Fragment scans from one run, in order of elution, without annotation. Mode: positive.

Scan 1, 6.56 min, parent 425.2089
+++ (above 50% of base peak): m/z 425.208
++ (15-50%): m/z 365.170
+ (below 15%): m/z 123.018, 135.061, 191.106, 213.024, 237.092, 250.149, 287.708, 296.896, 318.921, 343.175, 349.272, 355.213, 363.166, 384.026, 407.324, 423.185

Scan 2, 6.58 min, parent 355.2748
+++ (above 50% of base peak): m/z 355.272
+ (below 15%): m/z 76.995, 80.915, 84.929, 131.061, 153.013, 180.020, 213.022, 249.071, 261.083, 263.053, 288.911, 313.279, 331.294, 332.309, 333.006, 340.260, 353.160

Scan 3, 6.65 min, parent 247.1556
+++ (above 50% of base peak): m/z 124.061
++ (15-50%): m/z 212.128, 221.135
+ (below 15%): m/z 113.035, 115.010, 125.061, 142.927, 148.061, 148.082, 149.059, 171.097, 185.108, 189.094, 203.124, 204.121, 206.127, 206.907, 217.067

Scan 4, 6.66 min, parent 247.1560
+++ (above 50% of base peak): m/z 124.061
+ (below 15%): m/z 95.939, 125.067, 130.975, 146.834, 148.069, 155.078, 165.091, 185.110, 189.042, 203.121, 204.871, 206.126, 212.124, 221.132, 244.052, 247.154

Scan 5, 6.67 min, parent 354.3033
+++ (above 50% of base peak): m/z 331.293
++ (15-50%): m/z 86.997, 313.273
+ (below 15%): m/z 83.055, 117.049, 123.090, 181.036, 194.099, 199.015, 199.156, 220.928, 230.063, 242.230, 243.828, 250.791, 313.198, 318.992, 352.172

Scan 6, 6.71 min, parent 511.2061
+++ (above 50% of base peak): m/z 511.208
+ (below 15%): m/z 107.022, 123.096, 172.068, 180.987, 201.147, 239.068, 282.981, 321.223, 341.232, 354.982, 365.873, 387.330, 408.971, 414.776, 456.891, 495.403, 509.274

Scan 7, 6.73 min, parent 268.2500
+++ (above 50% of base peak): m/z 268.251
++ (15-50%): m/z 83.055, 233.210, 251.228
+ (below 15%): m/z 81.039, 97.072, 100.049, 113.037, 125.072, 135.092, 153.033, 179.159, 182.100, 186.203, 199.096, 203.123, 259.057, 265.715

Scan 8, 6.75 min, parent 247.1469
+++ (above 50% of base peak): m/z 124.061
+ (below 15%): m/z 80.917, 107.033, 148.066, 156.994, 157.040, 166.956, 169.017, 189.101, 190.111, 194.115, 203.120, 206.132, 212.130, 221.131, 247.150

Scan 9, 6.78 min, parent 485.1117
+++ (above 50% of base peak): m/z 485.112
++ (15-50%): m/z 483.251
+ (below 15%): m/z 124.020, 131.045, 188.942, 237.091, 242.925, 281.800, 282.036, 337.075, 398.972, 400.150, 419.312, 429.229, 439.764, 451.083, 457.867, 463.936

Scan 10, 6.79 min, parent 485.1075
+++ (above 50% of base peak): m/z 485.109
+ (below 15%): m/z 123.014, 137.033, 181.044, 220.840, 238.971, 250.940, 323.216, 353.195, 371.155, 371.792, 375.325, 401.765, 427.148, 442.014, 461.776, 482.318, 483.248

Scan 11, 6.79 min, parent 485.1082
+++ (above 50% of base peak): m/z 485.109
+ (below 15%): m/z 128.059, 167.051, 219.001, 226.055, 232.948, 245.063, 261.099, 270.003, 302.056, 304.986, 322.911, 339.169, 391.893, 423.983, 451.082, 482.248, 483.254

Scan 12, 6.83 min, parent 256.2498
+++ (above 50% of base peak): m/z 256.251
++ (15-50%): m/z 80.915
+ (below 15%): m/z 81.037, 111.053, 133.077, 134.939, 138.881, 168.970, 174.894, 176.033, 199.003, 199.104, 207.940, 211.047, 211.938, 214.812, 232.958, 236.943

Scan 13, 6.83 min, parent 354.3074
+++ (above 50% of base peak): m/z 331.298, 354.312
++ (15-50%): m/z 85.018, 99.034, 109.037, 168.844, 178.067, 179.086, 203.126, 267.128, 267.987, 278.104, 289.994, 295.276, 311.269, 313.281, 332.272, 344.700

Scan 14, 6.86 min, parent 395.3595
+++ (above 50% of base peak): m/z 395.357
++ (15-50%): m/z 145.078, 147.095
+ (below 15%): m/z 81.042, 83.053, 111.088, 131.066, 143.062, 146.083, 159.093, 188.113, 188.946, 281.164, 283.240, 287.267, 337.083, 351.040, 393.219

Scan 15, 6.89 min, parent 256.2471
+++ (above 50% of base peak): m/z 256.249
++ (15-50%): m/z 102.063
+ (below 15%): m/z 95.059, 117.046, 147.969, 158.131, 159.091, 165.142, 178.151, 185.109, 199.002, 199.040, 201.150, 206.025, 232.862

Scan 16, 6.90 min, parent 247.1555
+++ (above 50% of base peak): m/z 124.062
++ (15-50%): m/z 148.065, 247.152
+ (below 15%): m/z 107.033, 160.062, 165.093, 178.870, 179.976, 183.061, 185.108, 189.098, 194.117, 206.131, 206.170, 212.127, 217.108, 221.135, 231.075

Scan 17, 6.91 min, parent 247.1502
+++ (above 50% of base peak): m/z 124.061
+ (below 15%): m/z 97.036, 125.063, 148.068, 160.919, 165.088, 185.105, 189.090, 194.117, 198.112, 202.111, 203.119, 206.115, 207.118, 207.907, 212.127, 229.143, 230.119

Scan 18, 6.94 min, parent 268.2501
+++ (above 50% of base peak): m/z 268.249
+ (below 15%): m/z 83.055, 84.923, 88.044, 101.034, 115.962, 123.091, 155.014, 170.088, 186.804, 194.115, 198.103, 212.127, 223.978, 225.174, 231.910, 246.996, 251.122

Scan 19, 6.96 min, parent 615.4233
+++ (above 50% of base peak): m/z 615.422
++ (15-50%): m/z 534.324, 612.347
+ (below 15%): m/z 115.935, 165.029, 197.029, 229.915, 249.026, 285.164, 295.110, 325.156, 346.169, 365.825, 368.890, 523.247, 531.976, 553.056, 613.367

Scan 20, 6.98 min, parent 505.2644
+++ (above 50% of base peak): m/z 136.028, 138.027, 505.264
++ (15-50%): m/z 124.089, 164.045
+ (below 15%): m/z 80.918, 123.012, 176.989, 213.025, 218.116, 274.962, 341.047, 440.145, 447.271, 462.895, 478.856, 480.366, 501.965

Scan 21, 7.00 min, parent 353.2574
+++ (above 50% of base peak): m/z 353.259
++ (15-50%): m/z 76.974, 331.289
+ (below 15%): m/z 85.017, 91.030, 95.058, 121.077, 193.064, 230.021, 237.094, 275.096, 313.293, 314.306, 333.037, 335.283, 338.324, 349.310, 351.199

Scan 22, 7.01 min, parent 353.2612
+++ (above 50% of base peak): m/z 353.260
++ (15-50%): m/z 90.948, 99.032, 131.070, 235.089, 270.093, 313.094, 313.282, 331.285, 351.175
+ (below 15%): m/z 76.977, 85.015, 111.036, 159.096, 199.007, 270.070, 321.054, 345.833

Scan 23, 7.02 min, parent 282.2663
+++ (above 50% of base peak): m/z 282.267
++ (15-50%): m/z 265.239
+ (below 15%): m/z 83.056, 85.069, 97.077, 98.077, 109.076, 111.088, 121.075, 125.068, 135.090, 140.090, 142.102, 143.064, 156.118, 194.821, 226.146, 240.223

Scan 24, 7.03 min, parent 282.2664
+++ (above 50% of base peak): m/z 282.266
+ (below 15%): m/z 83.053, 95.055, 97.072, 109.072, 111.053, 111.089, 121.075, 125.070, 128.079, 142.099, 149.110, 163.125, 170.136, 177.144, 184.152, 247.226, 265.242

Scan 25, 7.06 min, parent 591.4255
+++ (above 50% of base peak): m/z 411.357
++ (15-50%): m/z 412.360
+ (below 15%): m/z 135.094, 163.091, 198.978, 201.096, 277.211, 278.884, 335.163, 379.126, 394.350, 403.193, 413.366, 430.372, 464.198, 525.984, 589.443, 591.430

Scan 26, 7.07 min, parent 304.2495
+++ (above 50% of base peak): m/z 304.250
+ (below 15%): m/z 85.075, 136.059, 158.030, 160.996, 166.135, 172.938, 213.146, 233.060, 235.163, 239.869, 256.930, 257.878, 259.046, 261.166, 267.160, 269.048, 302.294

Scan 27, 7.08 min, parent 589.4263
+++ (above 50% of base peak): m/z 589.426
++ (15-50%): m/z 411.359
+ (below 15%): m/z 80.915, 84.997, 122.072, 125.071, 128.018, 137.036, 204.955, 309.112, 315.162, 329.128, 353.153, 394.867, 428.947, 451.229, 495.329, 527.291

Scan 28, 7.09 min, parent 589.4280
+++ (above 50% of base peak): m/z 589.424
+ (below 15%): m/z 80.918, 115.046, 262.878, 270.941, 282.922, 304.251, 348.021, 367.004, 404.972, 411.356, 412.358, 418.048, 442.047, 529.265, 567.793, 574.221, 587.409

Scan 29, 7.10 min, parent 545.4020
+++ (above 50% of base peak): m/z 545.398
+ (below 15%): m/z 102.986, 174.103, 208.026, 236.050, 279.178, 282.879, 306.064, 308.290, 324.398, 360.007, 363.111, 385.257, 395.278, 426.814, 508.223, 511.479, 543.706

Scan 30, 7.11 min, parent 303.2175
+++ (above 50% of base peak): m/z 303.220
++ (15-50%): m/z 95.054
+ (below 15%): m/z 80.916, 126.947, 181.091, 196.842, 217.150, 225.208, 238.858, 241.143, 242.923, 243.220, 248.062, 259.234, 261.918, 289.084, 301.130, 301.161

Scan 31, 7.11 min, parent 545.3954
+++ (above 50% of base peak): m/z 115.930, 123.018, 137.054, 158.978, 211.084, 225.009, 251.106, 262.960, 268.929, 319.178, 326.118, 330.065, 337.200, 443.000, 482.754, 506.291, 528.839, 543.276

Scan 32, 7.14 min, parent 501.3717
+++ (above 50% of base peak): m/z 501.368
++ (15-50%): m/z 274.174
+ (below 15%): m/z 121.005, 133.014, 223.045, 237.179, 242.918, 268.835, 279.180, 294.011, 319.209, 328.186, 330.998, 365.993, 372.947, 379.897, 446.049, 498.283

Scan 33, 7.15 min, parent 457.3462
+++ (above 50% of base peak): m/z 457.346
+ (below 15%): m/z 143.122, 169.069, 184.863, 200.945, 203.085, 217.067, 253.135, 312.088, 323.170, 382.176, 397.331, 410.847, 416.158, 428.977, 454.471, 455.023, 455.218

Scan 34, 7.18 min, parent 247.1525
+++ (above 50% of base peak): m/z 124.061
++ (15-50%): m/z 247.149
+ (below 15%): m/z 125.065, 126.033, 148.068, 148.919, 149.066, 165.090, 185.107, 185.193, 194.113

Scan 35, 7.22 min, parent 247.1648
+++ (above 50% of base peak): m/z 124.062
+ (below 15%): m/z 125.070, 148.062, 185.106, 206.125, 212.125, 221.133

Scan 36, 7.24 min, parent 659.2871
+++ (above 50% of base peak): m/z 659.290
+ (below 15%): m/z 98.955, 161.109, 181.063, 236.845, 237.126, 250.799, 255.111, 267.106, 295.111, 318.057, 330.918, 363.938, 398.890, 439.215, 455.222, 528.993, 560.811

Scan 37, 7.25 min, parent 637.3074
+++ (above 50% of base peak): m/z 637.307
++ (15-50%): m/z 337.012, 393.078, 581.239, 582.243
+ (below 15%): m/z 147.094, 162.998, 175.976, 227.033, 338.013, 339.028, 389.252, 396.890, 469.117, 525.173, 526.182, 583.256, 621.135

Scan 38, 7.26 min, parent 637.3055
+++ (above 50% of base peak): m/z 637.307
++ (15-50%): m/z 337.015, 525.177, 581.242, 582.245
+ (below 15%): m/z 147.094, 162.992, 227.031, 239.032, 338.017, 393.080, 394.085, 469.114, 526.186, 583.247

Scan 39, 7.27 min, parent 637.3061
+++ (above 50% of base peak): m/z 637.306
++ (15-50%): m/z 337.015, 525.177, 581.242
+ (below 15%): m/z 141.047, 147.093, 148.097, 162.993, 174.995, 239.032, 338.015, 393.079, 469.110, 470.111, 526.182, 527.187, 582.245, 583.249

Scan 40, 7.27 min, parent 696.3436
+++ (above 50% of base peak): m/z 659.288
++ (15-50%): m/z 660.294
+ (below 15%): m/z 337.010, 393.078, 525.178, 526.178, 581.242, 637.306, 638.306, 639.317

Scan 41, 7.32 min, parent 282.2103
+++ (above 50% of base peak): m/z 282.210
+ (below 15%): m/z 95.056, 121.074, 133.062, 134.074, 138.034, 138.987, 143.044, 171.012, 184.870, 197.066, 211.108, 212.180, 216.900, 217.841, 222.208, 241.244, 249.165

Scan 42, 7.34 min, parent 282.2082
+++ (above 50% of base peak): m/z 134.071
++ (15-50%): m/z 99.051, 107.940, 136.999, 141.107, 148.998, 194.068, 199.043, 216.952, 223.019, 224.856, 229.222, 237.974, 238.235, 240.863, 265.243, 266.004
+ (below 15%): m/z 167.977

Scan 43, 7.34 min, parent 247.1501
+++ (above 50% of base peak): m/z 124.062
+ (below 15%): m/z 125.064, 148.063, 149.062, 162.084, 165.093, 185.112, 186.111, 189.092, 192.092, 203.119, 212.153, 215.129

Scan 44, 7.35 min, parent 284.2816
+++ (above 50% of base peak): m/z 284.283
+ (below 15%): m/z 82.913, 102.065, 109.069, 121.075, 157.083, 163.129, 191.160, 195.096, 199.965, 213.147, 225.100, 242.113, 243.213, 247.231, 265.245, 267.180, 273.147

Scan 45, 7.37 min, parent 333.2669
+++ (above 50% of base peak): m/z 333.270
++ (15-50%): m/z 80.914, 107.941
+ (below 15%): m/z 110.076, 126.932, 134.070, 157.060, 161.075, 161.107, 191.016, 193.085, 200.135, 275.240, 277.122, 295.185, 308.846, 320.372, 331.122

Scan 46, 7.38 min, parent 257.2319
+++ (above 50% of base peak): m/z 257.234
++ (15-50%): m/z 103.048
+ (below 15%): m/z 80.917, 85.069, 101.034, 102.944, 109.075, 110.042, 140.016, 140.874, 169.045, 173.135, 195.060, 198.971, 199.151, 205.162, 221.092, 239.149

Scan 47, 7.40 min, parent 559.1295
+++ (above 50% of base peak): m/z 559.130
+ (below 15%): m/z 123.055, 130.987, 192.957, 197.058, 205.063, 226.033, 228.191, 237.103, 287.062, 299.053, 301.198, 310.268, 317.195, 326.209, 380.202, 502.182, 557.384

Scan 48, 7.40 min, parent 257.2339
+++ (above 50% of base peak): m/z 257.234
++ (15-50%): m/z 103.047
+ (below 15%): m/z 80.914, 83.017, 83.054, 85.068, 89.029, 97.036, 101.032, 107.057, 117.067, 121.073, 125.068, 131.083, 173.135, 181.134, 187.149, 215.187

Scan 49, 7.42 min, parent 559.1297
+++ (above 50% of base peak): m/z 559.130
+ (below 15%): m/z 223.062, 225.026, 255.059, 261.094, 283.027, 301.203, 356.058, 358.049, 371.095, 372.093, 373.093, 408.874, 442.100, 521.159, 543.352, 557.295, 557.362

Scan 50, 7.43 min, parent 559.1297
+++ (above 50% of base peak): m/z 559.129
+ (below 15%): m/z 213.096, 225.046, 225.074, 227.025, 266.985, 270.958, 284.036, 299.064, 301.043, 301.200, 359.221, 371.085, 373.093, 449.109, 557.299, 557.371, 557.413

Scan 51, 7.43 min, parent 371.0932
+++ (above 50% of base peak): m/z 284.994, 355.063, 356.061
++ (15-50%): m/z 266.989, 267.986, 357.058, 369.179, 369.238, 371.095
+ (below 15%): m/z 90.946, 139.091, 178.945, 197.120, 250.946, 268.968, 282.038, 301.040, 354.974

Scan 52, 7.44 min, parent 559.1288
+++ (above 50% of base peak): m/z 559.129
+ (below 15%): m/z 123.017, 207.005, 225.042, 229.067, 251.067, 283.136, 301.198, 302.202, 356.048, 357.057, 372.094, 373.094, 374.090, 439.260, 504.919, 517.949, 557.296

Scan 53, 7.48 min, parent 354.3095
+++ (above 50% of base peak): m/z 331.292, 354.306
++ (15-50%): m/z 291.150, 313.277, 331.386, 332.297, 335.177
+ (below 15%): m/z 89.013, 93.003, 99.036, 109.037, 123.059, 131.056, 137.134, 186.057, 199.124, 269.833, 314.291

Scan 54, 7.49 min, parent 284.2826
+++ (above 50% of base peak): m/z 284.282
+ (below 15%): m/z 80.918, 85.073, 101.961, 111.057, 121.073, 127.012, 151.949, 152.995, 161.079, 163.121, 194.851, 211.078, 240.254, 263.118, 267.190, 269.240, 279.835

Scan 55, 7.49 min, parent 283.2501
+++ (above 50% of base peak): m/z 85.072, 139.090, 165.066, 184.870, 265.243
++ (15-50%): m/z 80.915, 84.024, 93.038, 95.057, 133.076, 138.981, 149.106, 179.038, 191.014, 194.080, 195.157, 241.871, 247.221

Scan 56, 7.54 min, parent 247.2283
+++ (above 50% of base peak): m/z 124.062
+ (below 15%): m/z 83.029, 125.064, 148.063, 165.093, 191.003, 203.124, 206.119

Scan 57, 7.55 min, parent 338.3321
+++ (above 50% of base peak): m/z 338.333
+ (below 15%): m/z 80.918, 83.055, 93.041, 109.074, 111.091, 113.108, 114.066, 135.091, 142.096, 151.128, 241.221, 264.057, 265.097, 283.266, 291.979, 321.304, 323.118

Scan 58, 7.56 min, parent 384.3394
+++ (above 50% of base peak): m/z 338.332
++ (15-50%): m/z 97.074, 339.336
+ (below 15%): m/z 83.055, 85.070, 107.057, 114.065, 142.029, 170.132, 177.065, 198.840, 215.120, 242.267, 248.222, 303.291, 309.149, 311.279, 321.307

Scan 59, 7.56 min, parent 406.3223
+++ (above 50% of base peak): m/z 406.326
++ (15-50%): m/z 349.187, 360.322
+ (below 15%): m/z 127.052, 134.978, 139.126, 141.044, 152.093, 207.095, 265.086, 293.121, 315.987, 321.196, 333.241, 347.277, 361.313, 363.163, 404.355

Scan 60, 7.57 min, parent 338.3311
+++ (above 50% of base peak): m/z 338.333
++ (15-50%): m/z 97.073
+ (below 15%): m/z 80.917, 95.063, 111.088, 135.090, 138.023, 139.088, 139.127, 149.113, 198.166, 226.198, 251.115, 265.090, 302.791, 303.292, 319.333, 322.297

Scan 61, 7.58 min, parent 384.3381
+++ (above 50% of base peak): m/z 338.332
++ (15-50%): m/z 80.919, 339.334
+ (below 15%): m/z 81.040, 121.072, 123.014, 138.042, 142.930, 153.067, 163.132, 195.152, 198.842, 296.282, 321.299, 324.140, 331.202, 335.283, 344.946

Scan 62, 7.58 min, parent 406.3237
+++ (above 50% of base peak): m/z 406.323
++ (15-50%): m/z 360.312
+ (below 15%): m/z 111.020, 123.021, 123.057, 180.992, 187.087, 193.062, 195.082, 216.010, 217.212, 232.079, 236.978, 237.021, 238.034, 268.765, 271.235, 347.164

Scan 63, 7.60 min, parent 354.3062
+++ (above 50% of base peak): m/z 331.292
++ (15-50%): m/z 313.278, 332.298
+ (below 15%): m/z 74.995, 76.990, 89.013, 99.034, 107.059, 109.073, 123.046, 135.061, 151.121, 168.977, 183.125, 206.941, 279.147, 293.158, 312.119

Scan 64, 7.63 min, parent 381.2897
+++ (above 50% of base peak): m/z 381.289
++ (15-50%): m/z 338.325
+ (below 15%): m/z 111.054, 123.016, 124.063, 139.053, 151.133, 167.018, 221.039, 235.221, 251.096, 321.233, 327.213, 333.164, 335.130, 345.019, 379.198, 379.277

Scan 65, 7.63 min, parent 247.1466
+++ (above 50% of base peak): m/z 124.062
+ (below 15%): m/z 125.060, 149.067, 165.096, 203.133, 206.124

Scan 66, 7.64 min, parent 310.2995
+++ (above 50% of base peak): m/z 310.300
++ (15-50%): m/z 97.070
+ (below 15%): m/z 83.054, 86.029, 93.042, 95.053, 100.049, 107.059, 115.011, 125.071, 165.070, 167.157, 193.067, 205.063, 209.070, 212.186, 290.882, 293.270

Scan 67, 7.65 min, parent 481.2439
+++ (above 50% of base peak): m/z 481.241
++ (15-50%): m/z 163.037
+ (below 15%): m/z 85.072, 111.055, 122.068, 128.057, 208.869, 211.080, 229.128, 239.072, 247.008, 253.817, 274.021, 323.139, 344.869, 421.002, 421.766, 464.432

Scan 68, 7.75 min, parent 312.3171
+++ (above 50% of base peak): m/z 310.303, 312.316
++ (15-50%): m/z 254.244, 293.271
+ (below 15%): m/z 111.052, 114.064, 115.070, 137.117, 139.019, 149.111, 179.051, 181.068, 184.869, 226.200, 228.022, 254.804, 275.259, 310.157

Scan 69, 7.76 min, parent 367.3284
+++ (above 50% of base peak): m/z 367.327
++ (15-50%): m/z 81.038, 137.034, 145.078, 307.138, 365.146
+ (below 15%): m/z 117.043, 133.074, 149.113, 151.123, 153.026, 177.008, 185.112, 199.129, 213.194, 238.098, 293.121, 329.283

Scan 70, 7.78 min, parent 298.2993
+++ (above 50% of base peak): m/z 298.301
+ (below 15%): m/z 85.069, 121.077, 130.099, 144.086, 177.074, 180.066, 182.874, 187.132, 201.221, 203.073, 209.964, 211.075, 257.245, 263.070, 281.025, 287.044, 296.282

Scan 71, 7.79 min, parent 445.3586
+++ (above 50% of base peak): m/z 445.361
++ (15-50%): m/z 195.084, 443.233
+ (below 15%): m/z 79.025, 132.987, 196.088, 201.145, 237.096, 243.076, 275.267, 312.750, 319.113, 320.182, 333.233, 334.050, 385.185, 427.231, 428.252

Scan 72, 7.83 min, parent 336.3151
+++ (above 50% of base peak): m/z 80.916, 111.053, 123.093, 301.273, 319.295
++ (15-50%): m/z 83.019, 92.999, 93.044, 95.058, 114.069, 121.079, 128.084, 140.083, 156.122, 178.142, 198.170, 201.002, 312.931

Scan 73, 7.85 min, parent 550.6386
+++ (above 50% of base peak): m/z 123.111, 136.026, 195.055, 207.109, 247.152, 250.949, 253.167, 283.099, 287.082, 297.322, 351.104, 376.319, 446.698, 488.838, 547.275, 548.035, 548.331, 548.432

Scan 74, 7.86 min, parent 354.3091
+++ (above 50% of base peak): m/z 331.292
++ (15-50%): m/z 113.050, 313.283, 332.297, 354.309
+ (below 15%): m/z 74.992, 85.072, 111.033, 117.042, 120.063, 131.067, 132.060, 139.054, 295.264, 298.280, 316.190, 350.311, 352.353

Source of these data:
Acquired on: maXis
Run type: blank
Project: 20200205 FecalKit LCMS Evaluation
